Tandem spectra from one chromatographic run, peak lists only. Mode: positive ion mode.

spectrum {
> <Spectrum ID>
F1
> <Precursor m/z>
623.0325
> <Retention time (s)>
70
[623.032]=100
[540.005]=78
[477.991]=46
[393.972]=45
[475.994]=32
[455.988]=29
[331.955]=24
[413.977]=24
[558.016]=22
[351.959]=20
}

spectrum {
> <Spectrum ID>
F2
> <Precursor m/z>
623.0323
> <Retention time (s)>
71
[623.031]=100
[540.006]=79
[393.969]=48
[477.990]=42
[455.990]=28
[413.976]=28
[475.994]=25
[331.952]=24
[558.015]=23
[415.973]=23
}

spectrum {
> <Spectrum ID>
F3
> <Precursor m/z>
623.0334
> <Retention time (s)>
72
[623.032]=100
[540.007]=72
[477.989]=36
[393.970]=32
[331.956]=25
[558.017]=25
[475.995]=22
[413.977]=20
[455.990]=20
[351.961]=17
}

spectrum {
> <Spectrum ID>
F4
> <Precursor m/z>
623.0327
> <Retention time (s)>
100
[623.032]=100
[540.008]=76
[477.990]=50
[393.970]=37
[455.988]=29
[475.995]=27
[413.976]=24
[558.017]=23
[331.954]=17
[415.972]=17
}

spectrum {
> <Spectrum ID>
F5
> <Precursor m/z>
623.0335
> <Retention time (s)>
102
[623.029]=100
[540.007]=74
[477.991]=38
[393.970]=34
[455.989]=26
[475.992]=26
[558.019]=23
[331.955]=22
[413.976]=22
[415.971]=17
}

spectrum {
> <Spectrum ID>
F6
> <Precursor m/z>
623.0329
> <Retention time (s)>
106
[623.032]=100
[540.007]=64
[393.972]=38
[477.990]=27
[331.956]=26
[455.989]=24
[475.996]=23
[413.977]=22
[558.017]=22
[289.944]=17
}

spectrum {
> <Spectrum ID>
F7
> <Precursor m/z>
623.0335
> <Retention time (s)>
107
[623.031]=100
[540.005]=70
[393.971]=36
[477.990]=33
[475.993]=27
[413.977]=27
[558.014]=24
[455.990]=22
[331.953]=22
[415.974]=19
}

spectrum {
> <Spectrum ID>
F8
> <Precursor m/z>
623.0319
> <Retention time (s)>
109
[623.030]=100
[540.006]=73
[477.989]=38
[393.971]=34
[475.993]=29
[331.955]=25
[413.977]=23
[351.961]=23
[415.973]=22
[455.989]=21
}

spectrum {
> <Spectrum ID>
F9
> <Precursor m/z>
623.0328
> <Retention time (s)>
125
[623.031]=100
[540.006]=68
[477.989]=37
[393.970]=33
[558.016]=28
[475.994]=27
[413.976]=25
[331.952]=23
[455.987]=23
[415.972]=20
}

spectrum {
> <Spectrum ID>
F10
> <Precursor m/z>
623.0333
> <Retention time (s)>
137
[623.031]=100
[540.007]=78
[477.989]=54
[393.970]=44
[331.952]=33
[475.995]=32
[558.016]=30
[455.987]=28
[415.972]=26
[413.976]=23
}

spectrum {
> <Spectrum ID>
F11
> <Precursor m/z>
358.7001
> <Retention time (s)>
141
[137.024]=100
[194.081]=62
[138.027]=7
[86.097]=6
[129.103]=5
}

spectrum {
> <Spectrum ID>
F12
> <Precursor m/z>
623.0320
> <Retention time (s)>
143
[623.030]=100
[540.006]=79
[393.970]=43
[477.989]=43
[455.988]=36
[331.954]=36
[475.993]=34
[413.978]=26
[558.018]=25
[415.973]=25
}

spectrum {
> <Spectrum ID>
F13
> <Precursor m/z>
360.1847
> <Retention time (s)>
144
[137.023]=100
[194.081]=58
[360.184]=43
[86.097]=9
[138.027]=8
[285.148]=6
[72.080]=6
[195.086]=5
[84.081]=4
[112.112]=4
}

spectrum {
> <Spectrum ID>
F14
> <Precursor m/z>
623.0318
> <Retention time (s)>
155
[623.032]=100
[540.006]=85
[393.970]=47
[477.990]=40
[475.993]=39
[331.954]=36
[455.987]=33
[558.017]=32
[413.976]=29
[415.974]=25
}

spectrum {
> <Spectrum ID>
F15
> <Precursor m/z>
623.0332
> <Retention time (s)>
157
[623.032]=100
[540.006]=73
[477.989]=42
[393.970]=38
[475.994]=32
[331.955]=25
[455.987]=25
[413.977]=24
[558.017]=23
[415.975]=19
}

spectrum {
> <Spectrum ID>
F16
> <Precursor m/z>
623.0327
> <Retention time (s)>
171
[623.030]=100
[540.006]=72
[393.972]=40
[477.991]=37
[455.988]=29
[558.018]=29
[475.994]=28
[413.977]=26
[331.954]=22
[351.959]=22
}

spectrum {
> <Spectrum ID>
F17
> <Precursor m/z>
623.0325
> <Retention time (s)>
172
[623.032]=100
[540.005]=72
[477.988]=33
[393.971]=32
[475.993]=25
[455.989]=23
[558.015]=20
[331.954]=20
[413.975]=18
[415.973]=14
}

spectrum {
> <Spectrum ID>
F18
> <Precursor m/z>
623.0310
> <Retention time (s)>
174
[623.032]=100
[540.006]=67
[477.990]=37
[393.972]=28
[558.015]=26
[475.992]=26
[455.988]=22
[415.973]=20
[413.974]=19
[331.955]=17
}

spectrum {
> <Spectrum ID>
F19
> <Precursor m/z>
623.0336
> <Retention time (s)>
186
[623.031]=100
[540.006]=69
[477.989]=45
[393.970]=36
[475.991]=29
[558.015]=27
[331.954]=27
[455.985]=25
[289.942]=23
[415.969]=18
}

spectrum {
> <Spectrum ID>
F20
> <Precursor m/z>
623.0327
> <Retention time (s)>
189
[623.031]=100
[540.006]=69
[477.988]=40
[393.971]=36
[558.016]=29
[475.995]=29
[413.978]=24
[455.987]=22
[331.954]=21
[415.975]=20
}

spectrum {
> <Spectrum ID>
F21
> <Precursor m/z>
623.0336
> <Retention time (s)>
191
[623.031]=100
[540.006]=84
[477.990]=41
[393.971]=37
[475.994]=30
[558.018]=28
[455.990]=25
[331.954]=24
[413.978]=19
[289.945]=18
}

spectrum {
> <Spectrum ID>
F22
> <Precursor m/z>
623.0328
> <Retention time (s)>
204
[623.031]=100
[540.006]=92
[477.990]=47
[393.971]=40
[475.994]=35
[558.017]=32
[413.977]=31
[455.987]=30
[331.953]=27
[351.961]=23
}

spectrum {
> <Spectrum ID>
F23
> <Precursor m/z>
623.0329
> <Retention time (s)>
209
[623.031]=100
[540.007]=73
[477.989]=33
[393.970]=31
[331.954]=30
[558.017]=26
[475.993]=25
[455.985]=21
[413.978]=20
[415.972]=17
}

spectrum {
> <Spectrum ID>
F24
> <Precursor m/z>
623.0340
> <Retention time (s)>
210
[623.031]=100
[540.005]=87
[477.990]=53
[393.970]=46
[455.987]=34
[475.993]=34
[558.016]=32
[413.978]=28
[415.971]=28
[289.944]=21
}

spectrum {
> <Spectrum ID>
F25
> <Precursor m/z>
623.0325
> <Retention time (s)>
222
[623.032]=100
[540.007]=73
[477.991]=40
[393.971]=38
[475.992]=35
[455.988]=28
[331.954]=25
[558.017]=24
[413.977]=23
[415.973]=20
}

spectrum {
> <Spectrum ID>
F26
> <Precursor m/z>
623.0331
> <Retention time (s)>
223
[623.032]=100
[540.006]=96
[477.989]=48
[393.971]=47
[475.994]=38
[558.016]=32
[455.987]=31
[331.954]=29
[415.973]=27
[351.961]=27
}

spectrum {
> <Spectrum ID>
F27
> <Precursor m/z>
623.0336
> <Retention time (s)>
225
[623.031]=100
[540.005]=70
[393.972]=46
[477.989]=40
[475.995]=27
[558.015]=25
[331.955]=25
[455.988]=24
[413.979]=24
[415.971]=17
}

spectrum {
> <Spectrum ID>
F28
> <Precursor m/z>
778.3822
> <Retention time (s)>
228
[232.118]=100
[778.374]=15
[233.122]=12
[287.130]=2
[234.123]=2
}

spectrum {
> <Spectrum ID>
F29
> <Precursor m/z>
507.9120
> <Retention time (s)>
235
[381.185]=100
[381.686]=35
[86.059]=14
[382.186]=12
[489.189]=6
[354.137]=5
[120.080]=4
[86.096]=4
}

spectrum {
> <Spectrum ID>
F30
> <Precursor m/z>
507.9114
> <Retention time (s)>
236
[381.184]=100
[381.685]=44
[86.060]=19
[382.187]=9
[354.137]=8
[489.189]=6
[443.185]=5
[264.129]=4
[72.080]=3
[209.163]=3
}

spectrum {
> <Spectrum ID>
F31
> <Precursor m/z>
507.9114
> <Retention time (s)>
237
[381.184]=100
[381.686]=40
[86.060]=18
[382.187]=9
[489.186]=5
[354.135]=5
[372.181]=4
[443.182]=3
[340.156]=3
[384.147]=3
}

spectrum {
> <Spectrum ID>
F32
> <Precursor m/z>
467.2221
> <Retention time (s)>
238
[381.184]=100
[381.686]=44
[86.060]=18
[382.188]=9
[354.138]=5
[120.080]=4
[72.081]=4
[443.183]=4
[97.102]=4
[209.164]=3
}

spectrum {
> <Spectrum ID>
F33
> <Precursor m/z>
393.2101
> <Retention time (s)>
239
[393.210]=100
[70.065]=5
[136.076]=4
[72.081]=4
[86.096]=4
[120.081]=3
[84.081]=3
}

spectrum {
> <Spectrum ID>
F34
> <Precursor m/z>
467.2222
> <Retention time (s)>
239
[381.185]=100
[381.687]=39
[86.060]=20
[382.188]=10
[354.134]=5
[443.186]=4
[72.081]=4
[264.130]=4
[209.166]=3
[120.080]=3
}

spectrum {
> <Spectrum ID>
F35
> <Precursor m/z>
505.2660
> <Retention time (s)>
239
[381.185]=100
[381.685]=33
[86.060]=22
[382.189]=6
[234.162]=6
[86.097]=5
}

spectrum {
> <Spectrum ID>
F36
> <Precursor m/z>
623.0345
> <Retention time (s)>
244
[623.033]=100
[540.006]=71
[477.990]=44
[393.970]=42
[475.993]=32
[558.017]=27
[413.976]=25
[415.970]=24
[331.954]=24
[455.990]=22
}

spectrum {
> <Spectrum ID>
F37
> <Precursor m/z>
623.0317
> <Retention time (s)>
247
[623.031]=100
[540.008]=81
[393.972]=46
[477.989]=36
[455.986]=31
[475.995]=30
[558.016]=29
[413.978]=24
[415.971]=22
[331.955]=21
}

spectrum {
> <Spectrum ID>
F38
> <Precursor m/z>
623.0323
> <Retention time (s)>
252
[623.031]=100
[540.005]=65
[477.989]=36
[393.971]=29
[475.992]=23
[558.015]=20
[455.987]=19
[413.976]=19
[331.953]=17
[415.971]=16
}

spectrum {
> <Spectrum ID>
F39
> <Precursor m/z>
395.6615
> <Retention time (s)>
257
[395.660]=100
[70.065]=12
[72.081]=12
[86.060]=11
[86.096]=9
[113.070]=9
[120.081]=9
[386.658]=8
[131.081]=7
[84.081]=6
}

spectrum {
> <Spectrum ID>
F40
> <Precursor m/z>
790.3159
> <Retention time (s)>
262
[790.314]=100
[457.125]=19
[788.320]=8
[388.127]=6
[301.098]=6
[311.081]=5
[247.177]=4
[427.112]=4
}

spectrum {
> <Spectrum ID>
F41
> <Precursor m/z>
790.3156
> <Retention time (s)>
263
[790.315]=100
[457.126]=15
[388.129]=7
[301.096]=7
[788.318]=5
[311.080]=5
[247.175]=4
[427.119]=3
[414.107]=3
[369.026]=3
}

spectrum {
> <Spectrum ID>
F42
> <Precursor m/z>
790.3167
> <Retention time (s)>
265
[790.315]=100
[457.126]=16
[388.127]=9
[301.096]=6
[788.321]=5
[311.081]=5
[247.175]=4
[427.115]=4
[340.106]=3
}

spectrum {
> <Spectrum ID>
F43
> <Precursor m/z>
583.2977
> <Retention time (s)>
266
[232.118]=100
[159.113]=14
[233.121]=11
[352.188]=7
[187.108]=6
[128.071]=5
[172.097]=5
[104.071]=4
[111.044]=3
[583.298]=3
}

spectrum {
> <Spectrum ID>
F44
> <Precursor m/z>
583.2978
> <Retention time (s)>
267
[232.118]=100
[159.113]=16
[233.121]=11
[352.187]=6
[187.107]=5
[172.097]=5
[128.070]=5
[111.044]=4
[129.055]=4
[104.071]=4
}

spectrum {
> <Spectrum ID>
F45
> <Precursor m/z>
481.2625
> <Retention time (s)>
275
[481.262]=100
[86.097]=11
[120.081]=8
[110.071]=8
[129.102]=7
[70.065]=6
[84.080]=5
[72.080]=4
}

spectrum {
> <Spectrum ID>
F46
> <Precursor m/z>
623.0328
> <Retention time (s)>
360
[623.032]=100
[540.006]=69
[477.990]=44
[393.971]=33
[558.016]=30
[455.986]=28
[312.216]=28
[413.979]=27
[475.994]=23
[415.974]=21
}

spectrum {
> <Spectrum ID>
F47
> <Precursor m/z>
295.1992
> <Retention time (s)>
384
[295.199]=100
[279.158]=5
}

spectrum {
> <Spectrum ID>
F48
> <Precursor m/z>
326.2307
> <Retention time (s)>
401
[326.230]=100
[325.199]=14
}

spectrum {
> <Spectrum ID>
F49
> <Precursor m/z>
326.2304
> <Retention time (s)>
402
[326.230]=100
[324.214]=4
}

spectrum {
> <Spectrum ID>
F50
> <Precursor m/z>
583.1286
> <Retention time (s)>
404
[326.230]=100
[279.158]=25
[327.234]=23
[574.123]=14
[573.115]=10
[575.122]=9
[583.133]=7
[573.617]=7
[280.197]=6
[277.141]=5
}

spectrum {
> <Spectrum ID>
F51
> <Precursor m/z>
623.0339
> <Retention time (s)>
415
[623.031]=100
[540.007]=71
[477.990]=38
[393.969]=30
[558.019]=30
[331.952]=27
[455.986]=27
[475.993]=24
[413.979]=19
[415.969]=18
}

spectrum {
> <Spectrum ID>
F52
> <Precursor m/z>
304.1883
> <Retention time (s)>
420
[304.189]=100
[286.237]=14
[302.225]=11
[255.993]=4
[92.071]=4
[95.060]=4
}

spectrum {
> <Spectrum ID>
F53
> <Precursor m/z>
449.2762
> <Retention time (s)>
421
[137.046]=100
[449.276]=37
[136.063]=8
[138.049]=6
}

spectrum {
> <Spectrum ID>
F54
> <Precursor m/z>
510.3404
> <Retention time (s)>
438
[281.173]=100
[279.157]=39
[252.157]=21
[282.178]=12
[280.161]=11
[253.160]=5
}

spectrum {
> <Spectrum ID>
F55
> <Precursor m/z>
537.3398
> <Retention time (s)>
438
[279.157]=100
[281.173]=54
[280.160]=16
[282.177]=4
}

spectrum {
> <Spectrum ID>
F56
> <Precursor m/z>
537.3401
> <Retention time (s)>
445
[279.157]=100
[281.172]=23
[280.160]=21
[282.176]=2
}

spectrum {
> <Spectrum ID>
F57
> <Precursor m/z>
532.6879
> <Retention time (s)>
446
[279.157]=100
[244.108]=46
[272.103]=13
[270.123]=12
[241.076]=11
[184.054]=9
[280.161]=9
[227.081]=9
[296.139]=8
[245.110]=6
}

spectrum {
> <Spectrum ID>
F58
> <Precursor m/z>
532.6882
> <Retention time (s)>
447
[279.157]=100
[244.108]=42
[270.124]=16
[272.103]=15
[227.081]=10
[280.160]=9
[241.076]=8
[296.140]=7
[184.054]=7
[245.110]=7
}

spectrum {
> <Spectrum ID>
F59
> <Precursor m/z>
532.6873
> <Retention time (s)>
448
[279.157]=100
[244.108]=30
[280.161]=12
[270.124]=11
[227.083]=8
[272.102]=8
[296.141]=7
[184.053]=7
[241.076]=6
[245.110]=5
}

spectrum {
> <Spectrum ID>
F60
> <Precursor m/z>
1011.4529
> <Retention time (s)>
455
[1011.451]=100
[254.114]=36
[449.214]=34
[226.119]=27
[209.092]=23
[196.108]=11
[308.160]=10
[477.208]=10
[224.103]=9
[236.103]=9
}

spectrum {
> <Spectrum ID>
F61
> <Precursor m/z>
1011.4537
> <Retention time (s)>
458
[1011.452]=100
[449.216]=36
[254.114]=27
[226.119]=20
[209.093]=20
[196.109]=11
[224.104]=8
[236.103]=8
[477.212]=8
[237.089]=7
}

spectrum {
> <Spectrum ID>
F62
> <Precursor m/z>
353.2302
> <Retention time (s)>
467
[353.229]=100
[351.215]=22
}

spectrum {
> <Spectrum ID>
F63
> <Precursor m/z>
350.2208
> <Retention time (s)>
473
[333.173]=100
[295.227]=94
[81.071]=91
[109.101]=83
}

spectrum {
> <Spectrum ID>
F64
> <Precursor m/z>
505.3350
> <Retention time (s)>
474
[505.335]=100
[314.151]=11
[243.078]=8
[215.081]=8
[342.144]=7
[93.044]=4
}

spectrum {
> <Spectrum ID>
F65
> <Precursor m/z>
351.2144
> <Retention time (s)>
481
[351.213]=100
[349.198]=20
}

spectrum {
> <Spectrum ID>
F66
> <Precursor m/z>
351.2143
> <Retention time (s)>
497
[351.214]=100
[144.044]=5
[349.197]=5
[236.002]=2
[217.990]=1
[192.012]=1
}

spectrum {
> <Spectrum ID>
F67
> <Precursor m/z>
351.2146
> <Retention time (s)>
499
[351.214]=100
[349.198]=5
[144.045]=5
[236.002]=2
}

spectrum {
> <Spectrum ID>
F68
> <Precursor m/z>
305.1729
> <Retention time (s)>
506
[305.172]=100
[304.191]=4
}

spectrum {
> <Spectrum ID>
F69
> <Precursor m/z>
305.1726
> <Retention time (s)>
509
[305.172]=100
}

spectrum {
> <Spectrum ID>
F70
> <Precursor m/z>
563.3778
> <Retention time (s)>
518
[563.376]=100
[305.173]=11
[232.062]=4
}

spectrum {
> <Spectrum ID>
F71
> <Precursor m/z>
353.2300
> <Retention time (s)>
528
[353.230]=100
[351.214]=14
[335.220]=6
}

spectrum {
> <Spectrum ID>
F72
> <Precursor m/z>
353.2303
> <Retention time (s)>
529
[353.230]=100
[351.214]=19
[335.223]=5
}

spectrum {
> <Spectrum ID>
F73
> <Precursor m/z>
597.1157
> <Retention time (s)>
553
[76.076]=100
[597.114]=50
[168.011]=45
[326.027]=41
[588.109]=33
[308.016]=33
[559.581]=29
[366.058]=25
[186.022]=20
[560.083]=19
}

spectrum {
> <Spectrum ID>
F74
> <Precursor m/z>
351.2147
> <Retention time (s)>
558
[351.214]=100
[349.198]=12
}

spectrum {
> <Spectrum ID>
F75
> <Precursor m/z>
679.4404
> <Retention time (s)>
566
[351.214]=100
[352.217]=17
[288.217]=11
[120.066]=7
[353.224]=4
[349.200]=3
[102.055]=2
[398.242]=2
[270.207]=1
[289.220]=1
}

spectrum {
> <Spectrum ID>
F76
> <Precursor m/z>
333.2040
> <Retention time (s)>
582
[333.203]=100
[331.188]=5
}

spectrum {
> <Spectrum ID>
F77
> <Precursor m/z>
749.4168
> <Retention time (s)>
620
[437.193]=100
[749.407]=70
[335.220]=53
[438.198]=22
[333.204]=17
[336.223]=11
[337.235]=7
[334.209]=4
}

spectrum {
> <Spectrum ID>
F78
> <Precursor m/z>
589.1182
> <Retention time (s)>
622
[76.076]=100
[166.032]=64
[589.115]=60
[239.085]=50
[551.582]=47
[580.112]=38
[184.043]=36
[368.075]=30
[552.083]=27
[580.613]=23
}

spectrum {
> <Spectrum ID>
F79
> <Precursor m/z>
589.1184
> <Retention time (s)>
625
[76.076]=100
[166.032]=86
[589.116]=63
[239.085]=58
[184.043]=53
[551.582]=49
[368.073]=40
[580.110]=37
[168.011]=29
[350.064]=27
}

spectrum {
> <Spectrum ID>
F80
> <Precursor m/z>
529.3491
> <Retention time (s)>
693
[287.159]=100
[288.163]=15
[289.177]=12
}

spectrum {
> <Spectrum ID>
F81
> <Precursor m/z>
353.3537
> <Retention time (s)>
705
[86.096]=100
[353.351]=73
[87.100]=7
[95.085]=6
[103.124]=5
}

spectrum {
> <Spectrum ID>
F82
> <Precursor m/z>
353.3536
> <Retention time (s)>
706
[86.096]=100
[353.352]=88
[103.124]=6
[87.100]=5
[81.070]=4
}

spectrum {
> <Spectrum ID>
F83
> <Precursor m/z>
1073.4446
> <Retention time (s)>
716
[1073.438]=100
[643.257]=3
}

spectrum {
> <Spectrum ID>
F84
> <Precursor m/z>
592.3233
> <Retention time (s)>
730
[592.321]=100
[105.070]=13
}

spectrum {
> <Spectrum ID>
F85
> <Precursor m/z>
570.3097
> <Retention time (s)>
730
[570.309]=100
[105.070]=19
[133.087]=3
[89.060]=3
}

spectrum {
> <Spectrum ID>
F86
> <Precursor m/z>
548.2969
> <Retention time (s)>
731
[548.297]=100
[105.070]=31
[133.086]=5
[106.073]=4
}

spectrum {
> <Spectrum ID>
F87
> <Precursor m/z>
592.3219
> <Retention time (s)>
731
[592.322]=100
[105.070]=21
[301.214]=5
[89.059]=4
}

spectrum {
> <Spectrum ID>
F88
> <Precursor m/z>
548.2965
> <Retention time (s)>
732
[548.294]=100
[105.070]=29
[177.113]=4
}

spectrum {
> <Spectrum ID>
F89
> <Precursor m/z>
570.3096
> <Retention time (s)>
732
[570.307]=100
[105.070]=21
[301.213]=3
[133.085]=3
}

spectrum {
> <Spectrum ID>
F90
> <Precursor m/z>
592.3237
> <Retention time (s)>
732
[592.322]=100
[105.070]=11
[301.214]=7
}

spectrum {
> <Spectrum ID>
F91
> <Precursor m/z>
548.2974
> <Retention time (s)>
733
[548.294]=100
[105.070]=31
[89.060]=5
}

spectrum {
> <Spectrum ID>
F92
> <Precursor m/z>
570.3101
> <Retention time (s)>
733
[570.308]=100
[105.070]=9
[133.086]=3
}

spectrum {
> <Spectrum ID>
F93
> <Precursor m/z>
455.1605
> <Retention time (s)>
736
[455.160]=100
[119.085]=6
[107.086]=5
}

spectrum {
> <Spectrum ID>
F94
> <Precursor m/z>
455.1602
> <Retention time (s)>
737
[455.159]=100
[119.086]=10
[135.080]=6
[107.086]=5
}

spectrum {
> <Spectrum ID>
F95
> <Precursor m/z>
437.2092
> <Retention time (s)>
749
[437.208]=100
[307.138]=50
[297.065]=31
[195.013]=29
[261.043]=29
[279.053]=25
[298.132]=24
[204.981]=17
[217.054]=15
[279.108]=15
}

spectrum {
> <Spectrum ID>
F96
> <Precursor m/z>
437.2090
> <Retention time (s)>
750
[437.207]=100
[307.138]=60
[298.132]=31
[261.044]=31
[297.065]=30
[279.054]=29
[279.106]=21
[195.013]=21
[204.982]=15
[217.053]=14
}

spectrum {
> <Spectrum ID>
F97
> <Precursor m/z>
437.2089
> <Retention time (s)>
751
[437.208]=100
[307.138]=57
[261.044]=41
[297.065]=37
[279.054]=36
[195.013]=32
[204.981]=28
[298.133]=26
[222.992]=21
[235.064]=20
}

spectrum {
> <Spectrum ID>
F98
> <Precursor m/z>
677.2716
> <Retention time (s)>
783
[677.268]=100
[281.099]=18
[367.139]=8
[195.061]=5
}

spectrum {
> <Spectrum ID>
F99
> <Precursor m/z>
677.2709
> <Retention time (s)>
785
[677.269]=100
[281.099]=12
[367.136]=9
[674.761]=8
[453.175]=5
[195.063]=5
[675.263]=5
}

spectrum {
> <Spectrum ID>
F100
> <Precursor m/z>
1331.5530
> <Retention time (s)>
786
[1331.548]=100
}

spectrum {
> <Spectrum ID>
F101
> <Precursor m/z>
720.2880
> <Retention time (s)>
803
[720.287]=100
[281.099]=15
[367.139]=13
[717.780]=11
[453.172]=7
[539.209]=5
[385.146]=5
}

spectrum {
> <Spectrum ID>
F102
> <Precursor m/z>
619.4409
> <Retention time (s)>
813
[619.438]=100
[301.141]=11
[105.071]=5
[321.240]=5
[540.006]=4
[302.148]=4
[477.988]=3
}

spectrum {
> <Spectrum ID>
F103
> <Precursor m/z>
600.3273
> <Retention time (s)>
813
[600.327]=100
[105.070]=15
[301.141]=13
[321.241]=4
[322.272]=4
}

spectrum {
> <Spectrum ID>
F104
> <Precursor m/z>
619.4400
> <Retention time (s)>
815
[619.438]=100
[301.141]=14
[540.008]=5
[321.239]=4
[302.143]=4
[105.070]=3
[475.994]=3
}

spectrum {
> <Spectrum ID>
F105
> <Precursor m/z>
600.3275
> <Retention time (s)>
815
[600.325]=100
[105.070]=16
[301.142]=12
[321.240]=8
[89.060]=4
}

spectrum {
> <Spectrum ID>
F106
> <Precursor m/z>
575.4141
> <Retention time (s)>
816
[575.412]=100
[105.070]=5
}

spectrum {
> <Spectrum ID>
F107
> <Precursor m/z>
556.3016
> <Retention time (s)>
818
[556.299]=100
[105.070]=24
}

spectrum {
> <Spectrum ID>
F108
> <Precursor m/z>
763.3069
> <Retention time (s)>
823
[763.305]=100
[367.137]=9
[281.101]=8
[760.801]=8
[453.174]=6
[711.286]=5
[539.215]=5
[625.244]=4
[299.110]=4
[760.295]=3
}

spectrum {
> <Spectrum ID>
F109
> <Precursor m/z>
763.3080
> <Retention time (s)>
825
[763.307]=100
[281.100]=9
[367.138]=9
[760.805]=7
[453.172]=6
[760.297]=5
[539.205]=5
[385.146]=5
[155.070]=4
[299.109]=4
}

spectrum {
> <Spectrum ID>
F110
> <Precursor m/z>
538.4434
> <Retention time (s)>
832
[538.443]=100
[377.340]=78
[417.371]=47
[351.323]=46
[491.445]=17
[378.340]=15
[418.374]=12
[352.327]=11
[83.086]=8
[473.434]=6
}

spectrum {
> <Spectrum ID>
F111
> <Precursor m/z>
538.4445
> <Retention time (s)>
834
[538.443]=100
[377.339]=78
[351.324]=50
[417.371]=44
[491.443]=20
[378.341]=17
[418.372]=14
[352.324]=11
[473.435]=8
[492.448]=7
}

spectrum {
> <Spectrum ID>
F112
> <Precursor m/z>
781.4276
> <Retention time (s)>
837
[781.427]=100
[155.068]=6
[243.120]=3
[199.095]=3
}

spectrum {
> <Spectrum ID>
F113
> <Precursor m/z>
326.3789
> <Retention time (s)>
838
[326.379]=100
[186.222]=24
}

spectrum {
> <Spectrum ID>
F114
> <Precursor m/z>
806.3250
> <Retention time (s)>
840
[806.325]=100
[803.819]=7
[367.138]=6
[281.100]=5
[453.174]=4
[803.317]=4
[385.149]=3
[299.111]=3
[804.322]=3
[711.279]=3
}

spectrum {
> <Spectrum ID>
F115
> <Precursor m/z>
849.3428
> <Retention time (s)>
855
[849.342]=100
[367.137]=5
[846.836]=5
[846.335]=3
[453.173]=3
[539.209]=3
[281.099]=3
[847.339]=2
[155.071]=2
[711.285]=2
}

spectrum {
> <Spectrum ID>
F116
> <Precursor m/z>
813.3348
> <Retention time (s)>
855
[813.333]=100
[810.831]=6
[281.100]=4
[367.136]=3
}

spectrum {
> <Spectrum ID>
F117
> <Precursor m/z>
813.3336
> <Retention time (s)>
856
[813.332]=100
[810.830]=7
[810.318]=5
[281.100]=4
[367.136]=3
}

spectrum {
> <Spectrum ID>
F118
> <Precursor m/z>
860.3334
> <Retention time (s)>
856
[860.332]=100
[389.119]=12
[858.322]=8
[731.282]=8
[857.828]=8
[475.155]=7
[303.082]=7
[817.319]=7
[817.814]=6
[281.099]=6
}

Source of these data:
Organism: Burkholderia cenocepacia
MS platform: impact II
Preparation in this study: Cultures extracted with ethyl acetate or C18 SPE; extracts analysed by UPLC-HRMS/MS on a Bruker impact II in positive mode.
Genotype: wild type
Strain: K56-2
Method: positive mode, impact II
Medium: synthetic CF sputum medium (SCFM2)
Project: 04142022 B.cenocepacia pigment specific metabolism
